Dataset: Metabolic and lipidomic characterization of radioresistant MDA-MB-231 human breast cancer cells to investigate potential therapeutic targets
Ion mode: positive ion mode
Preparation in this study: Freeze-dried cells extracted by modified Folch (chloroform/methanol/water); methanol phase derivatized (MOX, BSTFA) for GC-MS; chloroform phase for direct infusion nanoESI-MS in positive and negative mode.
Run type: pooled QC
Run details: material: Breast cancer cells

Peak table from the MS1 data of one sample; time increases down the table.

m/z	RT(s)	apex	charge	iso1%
834.4	55	2.0e4	1	70
910.6	55	2.0e4	1	86
750.4	55	2.0e4	1	65
815.3	55	1.9e4	-	-
935.7	55	1.6e4	-	-
838.8	55	1.6e4	-	-
909.6	55	1.5e4	-	-
929.6	55	1.5e4	-	-
716.6	55	1.5e4	-	-
828.7	55	1.5e4	-	-
627.7	55	1.5e4	-	-
1038.0	55	1.5e4	1	78
778.5	55	2.4e4	-	-
823.6	55	2.3e4	-	-
749.4	55	2.3e4	-	-
753.4	55	2.0e4	-	-
778.1	55	1.9e4	-	-
781.2	55	1.8e4	-	-
799.6	55	1.6e4	-	-
505.9	55	1.6e4	-	-
719.6	56	3.5e4	-	-
504.5	56	3.3e4	-	-
740.4	56	3.2e4	-	-
763.5	56	2.5e4	-	-
792.3	56	2.4e4	1	70
764.6	56	2.4e4	-	-
789.2	56	2.3e4	-	-
579.5	56	2.2e4	1	53
837.7	56	2.2e4	1	85
816.3	56	2.0e4	-	-
757.3	56	1.9e4	-	-
520.6	56	1.9e4	-	-
627.4	56	1.7e4	-	-
840.7	56	1.6e4	-	-
678.6	56	1.5e4	-	-
792.5	56	3.4e4	1	49
814.5	56	3.3e4	-	-
806.5	56	3.2e4	1	67
766.4	56	3.2e4	1	66
813.5	56	3.1e4	-	-
812.4	56	3.0e4	-	-
803.5	56	3.0e4	-	-
804.3	56	2.8e4	-	-
796.4	56	2.7e4	-	-
522.2	56	2.5e4	-	-
480.6	56	2.4e4	-	-
822.5	56	2.2e4	-	-
579.8	56	2.1e4	1	56
752.1	56	2.1e4	-	-
586.1	56	2.1e4	-	-
750.1	56	2.0e4	-	-
1010.5	56	1.9e4	-	-
833.4	56	1.8e4	-	-
680.0	56	1.7e4	-	-
777.6	56	1.7e4	-	-
1042.1	56	1.6e4	1	54
678.3	56	1.5e4	-	-
933.3	56	1.5e4	1	70
1070.3	56	1.5e4	-	-
724.1	56	1.5e4	-	-
813.7	56	3.2e4	-	-
1034.2	56	1.6e4	-	-
985.1	56	2.7e4	-	-
1011.1	56	2.4e4	-	-
1013.3	56	1.8e4	-	-
830.8	56	1.5e4	-	-
801.3	56	2.7e4	-	-
1012.5	56	2.3e4	1	75
803.8	56	2.1e4	-	-
780.2	56	1.8e4	-	-
825.0	56	1.8e4	-	-
775.0	56	1.6e4	1	68
822.7	56	1.6e4	-	-
614.3	56	3.4e4	-	-
600.3	56	3.3e4	-	-
610.8	56	3.2e4	-	-
628.7	56	3.0e4	-	-
578.8	56	3.0e4	-	-
617.8	56	2.8e4	-	-
644.9	56	2.8e4	-	-
609.0	56	2.7e4	-	-
592.4	56	2.7e4	-	-
610.1	56	2.6e4	-	-
576.5	56	2.5e4	-	-
647.2	56	2.5e4	-	-
629.9	56	2.5e4	-	-
608.2	56	2.4e4	-	-
630.3	56	2.4e4	-	-
608.6	56	2.3e4	-	-
594.3	56	2.3e4	-	-
597.7	56	2.3e4	-	-
801.9	56	2.2e4	-	-
648.1	56	2.2e4	-	-
648.4	56	2.2e4	-	-
648.7	56	2.2e4	-	-
613.3	56	2.1e4	-	-
594.6	56	2.1e4	-	-
612.1	56	2.1e4	-	-
646.2	56	2.1e4	-	-
818.7	56	2.0e4	-	-
627.1	56	2.0e4	-	-
593.2	56	1.9e4	-	-
607.7	56	1.9e4	-	-
602.8	56	1.8e4	-	-
663.5	56	1.8e4	-	-
586.6	56	1.8e4	-	-
662.5	56	1.7e4	-	-
634.4	56	1.7e4	-	-
593.4	56	1.7e4	-	-
520.9	56	1.6e4	-	-
645.2	56	1.5e4	-	-
591.0	56	1.5e4	-	-
641.2	56	1.5e4	-	-
825.4	56	1.5e4	-	-
755.4	56	3.4e4	-	-
752.7	56	2.6e4	1	62
830.5	56	2.3e4	-	-
865.2	56	1.9e4	-	-
810.0	56	1.7e4	-	-
822.2	56	1.7e4	-	-
828.5	56	1.7e4	-	-
850.3	56	1.6e4	-	-
840.3	56	1.5e4	-	-
845.7	56	1.5e4	-	-
1014.5	56	1.5e4	-	-
1059.3	56	1.5e4	-	-
826.4	56	1.5e4	-	-
802.6	57	3.5e4	-	-
1011.4	57	3.4e4	1	83
787.8	57	3.4e4	-	-
800.9	57	3.2e4	-	-
818.9	57	3.1e4	-	-
599.2	57	3.0e4	-	-
598.9	57	2.9e4	-	-
611.2	57	2.7e4	-	-
802.3	57	2.5e4	-	-
800.3	57	2.4e4	-	-
616.0	57	2.4e4	-	-
801.5	57	2.3e4	-	-
804.5	57	2.2e4	-	-
632.0	57	2.1e4	-	-
592.8	57	2.1e4	-	-
631.3	57	2.0e4	-	-
646.6	57	1.9e4	1	67
610.4	57	1.9e4	-	-
824.5	57	1.8e4	-	-
629.0	57	1.8e4	-	-
895.3	57	1.6e4	-	-
819.6	57	1.6e4	-	-
821.3	57	1.6e4	-	-
809.4	57	3.4e4	-	-
812.5	57	3.4e4	-	-
748.6	57	3.4e4	1	48
814.5	57	3.2e4	1	61
832.4	57	2.5e4	1	76
528.6	57	2.5e4	1	51
730.7	57	2.4e4	-	-
707.7	57	2.3e4	-	-
781.9	57	2.2e4	-	-
757.9	57	2.2e4	-	-
797.9	57	2.2e4	-	-
727.5	57	2.1e4	-	-
585.0	57	2.1e4	-	-
814.9	57	1.9e4	-	-
817.7	57	1.9e4	-	-
822.9	57	1.7e4	-	-
820.8	57	1.6e4	-	-
577.5	57	1.6e4	-	-
736.5	57	1.5e4	-	-
764.4	57	2.4e4	-	-
746.2	57	2.1e4	-	-
733.3	57	2.7e4	-	-
783.2	57	2.6e4	-	-
706.3	57	2.3e4	-	-
662.7	57	1.9e4	1	68
811.5	57	1.8e4	-	-
1010.2	57	1.7e4	-	-
676.9	57	1.7e4	-	-
882.3	57	1.6e4	-	-
856.2	57	1.6e4	-	-
534.8	57	1.6e4	-	-
735.1	57	1.6e4	-	-
1095.6	57	1.5e4	-	-
664.4	57	1.5e4	-	-
729.3	57	1.5e4	-	-
1077.6	57	1.5e4	-	-
728.7	57	3.1e4	-	-
735.6	58	3.4e4	-	-
744.6	58	3.3e4	-	-
707.6	58	2.9e4	-	-
748.7	58	2.6e4	-	-
790.8	58	2.4e4	-	-
729.7	58	2.4e4	-	-
785.7	58	2.3e4	-	-
763.8	58	2.1e4	-	-
834.7	58	2.1e4	-	-
764.4	58	1.8e4	-	-
504.7	58	1.8e4	-	-
777.4	58	1.6e4	-	-
633.0	58	2.5e4	1	36
617.1	58	3.2e4	-	-
598.3	58	3.0e4	-	-
578.3	58	3.0e4	-	-
563.3	58	2.9e4	1	50
594.5	58	2.8e4	-	-
610.1	58	2.7e4	-	-
578.9	58	2.7e4	-	-
611.0	58	2.6e4	1	50
592.9	58	2.5e4	-	-
609.7	58	2.4e4	-	-
633.2	58	2.3e4	-	-
577.9	58	2.3e4	-	-
632.6	58	2.2e4	-	-
579.2	58	2.1e4	-	-
592.4	58	2.0e4	-	-
597.9	58	2.0e4	-	-
591.9	58	1.8e4	-	-
628.5	58	1.8e4	-	-
593.8	58	1.7e4	-	-
629.0	58	1.7e4	-	-
631.8	58	1.7e4	-	-
606.4	58	1.5e4	-	-
735.1	58	3.2e4	-	-
759.1	58	3.1e4	-	-
721.0	58	2.3e4	-	-
755.2	58	2.0e4	-	-
769.1	58	2.0e4	1	43
782.3	58	3.1e4	-	-
768.4	58	1.7e4	-	-
508.5	59	1.7e4	-	-
763.3	59	1.6e4	-	-
721.2	59	1.5e4	1	54
720.5	59	3.4e4	-	-
754.6	59	3.3e4	-	-
787.3	59	3.1e4	-	-
742.5	59	2.9e4	1	75
811.6	59	2.5e4	-	-
808.6	59	2.4e4	-	-
756.5	59	2.4e4	1	55
703.3	59	2.3e4	-	-
789.0	59	2.3e4	-	-
706.4	59	2.3e4	-	-
774.8	59	2.2e4	-	-
808.2	59	2.2e4	-	-
770.6	59	2.1e4	1	36
744.7	59	2.1e4	-	-
1011.1	59	1.9e4	-	-
772.5	59	1.8e4	-	-
719.5	59	1.6e4	-	-
721.9	59	1.6e4	-	-
791.6	59	1.6e4	-	-
895.6	60	1.7e4	-	-
734.3	60	1.6e4	1	42
768.1	60	1.5e4	-	-
563.9	60	1.5e4	-	-
786.0	60	3.2e4	-	-
785.5	60	2.5e4	-	-
817.8	60	2.2e4	-	-
720.1	60	2.1e4	-	-
577.9	60	2.1e4	-	-
1008.8	60	2.1e4	-	-
563.0	60	2.1e4	-	-
784.2	60	2.0e4	-	-
733.4	60	2.0e4	-	-
810.5	60	1.9e4	-	-
1008.8	60	1.9e4	-	-
1014.5	60	1.9e4	-	-
762.1	60	1.8e4	-	-
820.8	60	1.6e4	-	-
788.8	60	2.6e4	-	-
819.6	60	2.4e4	-	-
608.1	60	1.5e4	-	-
732.4	60	2.3e4	-	-
609.7	60	2.1e4	-	-
614.7	60	1.5e4	-	-
800.0	60	1.5e4	-	-
612.6	61	1.6e4	-	-
758.5	61	2.6e4	-	-
734.4	61	2.4e4	-	-
684.0	61	2.0e4	-	-
670.9	61	1.5e4	-	-
609.8	61	2.7e4	-	-
832.8	61	2.4e4	-	-
758.0	61	2.2e4	-	-
576.0	61	1.7e4	-	-
704.7	61	1.6e4	1	72
776.4	61	1.5e4	-	-
799.3	61	1.5e4	-	-
834.5	61	1.5e4	-	-
809.0	61	1.5e4	-	-
719.5	61	1.5e4	-	-
806.2	61	1.5e4	-	-
785.8	61	3.1e4	-	-
578.5	61	3.0e4	-	-
784.6	61	2.9e4	-	-
562.7	61	2.4e4	-	-
834.1	61	2.3e4	-	-
532.1	61	2.2e4	-	-
817.1	61	2.2e4	-	-
626.9	61	2.1e4	-	-
895.2	61	2.0e4	-	-
797.8	61	1.8e4	-	-
746.1	61	1.8e4	-	-
1015.0	61	1.6e4	-	-
706.3	61	1.6e4	-	-
608.5	61	2.7e4	-	-
817.8	61	2.5e4	-	-
608.3	61	2.4e4	-	-
896.2	61	1.9e4	-	-
611.7	61	1.9e4	-	-
734.8	61	1.8e4	-	-
721.2	61	1.8e4	1	47
615.0	61	1.6e4	1	63
1034.5	61	1.6e4	1	99
894.8	61	1.6e4	-	-
627.2	61	1.6e4	1	64
812.6	61	1.5e4	-	-
824.5	61	1.5e4	-	-
818.1	61	3.2e4	-	-
718.3	61	2.0e4	1	45
640.8	61	1.5e4	-	-
624.3	61	1.5e4	-	-
706.5	61	1.5e4	-	-
774.8	61	1.5e4	-	-
785.9	61	3.3e4	-	-
563.1	61	3.2e4	1	54
1009.2	61	3.2e4	-	-
592.7	61	2.4e4	-	-
720.0	61	2.2e4	1	60
814.5	61	2.2e4	-	-
783.0	61	2.1e4	-	-
768.3	61	2.1e4	-	-
624.9	61	1.8e4	1	64
798.7	61	1.8e4	-	-
747.3	61	1.7e4	1	76
794.5	61	1.7e4	-	-
790.2	61	1.7e4	-	-
632.9	61	1.7e4	-	-
592.6	62	2.6e4	-	-
609.0	62	2.4e4	-	-
782.4	62	2.1e4	-	-
894.9	62	1.7e4	-	-
772.6	62	1.5e4	-	-
703.7	62	1.5e4	-	-
758.4	62	3.0e4	-	-
800.0	62	2.6e4	-	-
816.2	62	2.0e4	-	-
595.8	62	2.0e4	1	56
783.4	62	1.8e4	-	-
626.4	62	1.7e4	-	-
985.1	62	1.5e4	-	-
822.4	62	2.0e4	-	-
799.0	62	1.6e4	-	-
615.3	62	1.6e4	-	-
579.6	62	1.5e4	-	-
795.3	62	1.5e4	-	-
590.7	62	1.5e4	-	-
816.6	62	2.2e4	-	-
809.6	62	1.9e4	-	-
796.5	62	1.9e4	-	-
1042.5	62	1.5e4	1	83
680.4	62	1.5e4	-	-
1036.7	62	1.9e4	1	57
531.9	62	1.8e4	-	-
615.0	62	1.7e4	-	-
575.6	62	1.5e4	-	-
834.8	62	1.5e4	-	-
594.6	62	3.1e4	-	-
808.4	62	1.9e4	-	-
813.5	62	1.9e4	-	-
896.9	62	1.8e4	-	-
773.8	62	1.5e4	-	-
747.4	62	1.7e4	-	-
1034.9	62	1.6e4	-	-
810.5	62	1.6e4	-	-
986.2	62	1.5e4	-	-
676.0	62	1.5e4	-	-
610.2	62	2.4e4	-	-
585.0	62	2.0e4	1	48
814.6	62	2.0e4	-	-
703.3	62	2.0e4	-	-
842.5	62	1.7e4	-	-
590.9	62	1.5e4	-	-
578.3	63	2.4e4	-	-
820.7	63	2.1e4	1	80
985.1	63	1.9e4	-	-
613.0	63	1.8e4	-	-
744.5	63	1.5e4	-	-
824.1	63	1.5e4	-	-
522.4	63	1.5e4	-	-
733.4	63	2.4e4	-	-
532.2	63	2.3e4	-	-
592.3	63	1.9e4	-	-
984.8	63	1.6e4	-	-
684.0	63	2.1e4	-	-
1036.2	63	2.0e4	-	-
844.0	63	1.5e4	-	-
611.1	63	2.7e4	-	-
594.1	63	2.2e4	-	-
822.6	63	2.0e4	-	-
